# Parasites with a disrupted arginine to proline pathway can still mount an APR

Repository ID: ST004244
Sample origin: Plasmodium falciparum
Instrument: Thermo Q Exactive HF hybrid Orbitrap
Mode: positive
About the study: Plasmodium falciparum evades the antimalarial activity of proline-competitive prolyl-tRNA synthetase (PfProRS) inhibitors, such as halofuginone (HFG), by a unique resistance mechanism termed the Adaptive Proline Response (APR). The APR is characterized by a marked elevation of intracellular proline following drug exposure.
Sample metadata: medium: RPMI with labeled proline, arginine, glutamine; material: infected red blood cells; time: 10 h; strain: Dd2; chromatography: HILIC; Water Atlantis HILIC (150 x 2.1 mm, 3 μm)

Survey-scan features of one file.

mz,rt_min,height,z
100.076,6.38,3.2e6,-
187.225,6.38,2.0e6,-
172.956,6.38,2.4e6,-
98.512,6.38,1.2e6,-
131.930,6.38,8.5e5,-
159.969,6.38,8.0e5,-
110.020,6.38,7.7e5,-
174.953,6.38,7.5e5,-
113.964,6.38,6.9e5,-
97.969,6.38,6.3e5,-
138.995,6.38,5.7e5,-
186.981,6.38,5.2e5,-
139.988,6.38,4.0e5,-
334.273,6.39,1.5e6,1
127.073,6.39,5.9e5,-
251.175,6.39,4.0e5,-
144.982,6.40,2.1e6,-
124.087,6.40,2.0e6,-
171.149,6.40,4.0e5,-
163.133,6.41,1.0e6,-
165.113,6.42,9.0e5,-
102.128,6.42,5.8e5,-
112.051,6.42,4.5e5,-
100.076,6.42,3.2e6,-
203.052,6.43,9.6e5,-
143.118,6.43,4.0e5,-
130.159,6.45,1.5e6,-
100.075,6.45,3.4e6,-
187.225,6.45,1.9e6,-
158.027,6.46,1.7e6,-
203.052,6.46,1.6e6,1
165.113,6.46,1.3e6,-
156.138,6.46,4.4e5,-
124.087,6.47,2.2e6,-
334.237,6.47,6.1e5,1
130.159,6.48,1.3e6,-
182.985,6.48,8.6e5,-
141.958,6.48,6.1e5,-
163.133,6.48,9.7e5,-
102.128,6.49,6.9e5,-
